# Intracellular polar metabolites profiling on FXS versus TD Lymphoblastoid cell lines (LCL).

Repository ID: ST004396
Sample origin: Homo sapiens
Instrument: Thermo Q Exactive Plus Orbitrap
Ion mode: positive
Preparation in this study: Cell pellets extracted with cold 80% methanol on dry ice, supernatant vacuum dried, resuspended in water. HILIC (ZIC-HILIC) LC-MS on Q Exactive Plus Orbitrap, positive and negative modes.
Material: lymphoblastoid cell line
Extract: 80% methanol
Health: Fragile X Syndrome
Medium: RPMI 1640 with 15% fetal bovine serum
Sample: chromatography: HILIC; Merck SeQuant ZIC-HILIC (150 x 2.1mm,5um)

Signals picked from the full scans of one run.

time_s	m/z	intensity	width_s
461	135.117	3.6e4	25
461	152.983	3.2e4	20
461	141.006	3.1e4	30
461	187.108	3.1e4	32
461	205.118	3.1e4	9
461	108.058	2.5e4	22
461	140.034	2.1e4	19
463	80.948	1.5e5	38
463	205.068	1.1e5	9
463	124.044	7.1e4	16
463	388.181	6.2e4	10
463	184.030	5.9e4	36
463	212.127	5.7e4	39
463	951.489	4.5e4	7
463	228.196	2.8e4	9
464	245.136	2.8e5	14
464	950.709	1.2e5	14
464	349.117	1.2e5	13
464	176.092	1.0e5	24
464	124.043	6.6e4	13
464	217.105	6.4e4	13
464	166.123	5.0e4	65
464	292.035	4.5e4	9
464	401.214	3.3e4	13
464	147.113	2.6e4	10
465	90.055	3.8e5	4
465	289.162	2.6e5	14
465	257.153	1.5e5	7
465	950.597	1.4e5	16
465	261.109	7.3e4	11
465	161.092	5.0e4	11
465	339.264	4.8e4	10
465	180.062	4.4e4	10
465	283.075	4.3e4	6
465	121.105	3.5e4	14
465	288.253	3.1e4	19
465	208.133	3.0e4	49
467	164.029	2.7e5	11
467	950.820	1.8e5	11
467	284.197	1.8e5	11
467	251.123	1.3e5	13
467	375.198	9.2e4	13
467	428.275	8.2e4	24
467	196.064	5.1e4	7
467	216.086	4.9e4	13
467	221.988	3.3e4	7
467	167.118	2.7e4	17
468	666.131	3.2e5	13
468	188.176	2.6e5	63
468	132.052	1.1e5	11
468	107.090	1.1e5	9
468	286.237	5.9e4	81
468	252.048	4.9e4	23
468	166.046	4.6e4	26
468	275.103	4.4e4	9
468	138.066	4.4e4	11
468	115.050	4.3e4	20
468	172.169	3.8e4	68
468	168.102	3.0e4	10
468	200.237	2.5e4	13
470	97.048	1.2e5	39
470	951.375	5.5e4	23
470	209.154	5.1e4	30
470	158.986	4.9e4	13
470	241.184	2.7e4	13
471	139.018	2.5e5	16
471	178.059	1.1e5	17
471	445.164	1.0e5	17
471	137.071	6.6e4	29
471	180.044	6.4e4	26
471	124.076	5.5e4	78
471	195.138	5.0e4	23
471	261.131	3.7e4	17
473	154.059	1.9e5	11
473	343.153	1.8e5	13
473	118.065	9.1e4	26
473	170.033	7.2e4	16
473	688.112	6.5e4	10
473	160.116	5.9e4	29
473	95.086	5.5e4	20
473	100.051	5.1e4	37
473	251.054	4.7e4	14
473	233.063	4.5e4	10
473	175.148	4.4e4	24
473	204.123	3.3e4	35
473	101.060	3.1e4	68
473	105.070	2.7e4	23
474	343.164	3.3e5	13
474	491.179	2.0e5	11
474	335.094	1.6e5	20
474	146.165	1.5e5	57
474	263.146	1.4e5	10
474	951.155	1.3e5	19
474	537.195	1.1e5	9
474	338.050	1.1e5	10
474	164.092	1.0e5	9
474	488.234	8.5e4	13
474	283.110	8.1e4	10
474	94.045	7.2e4	27
474	361.087	7.0e4	14
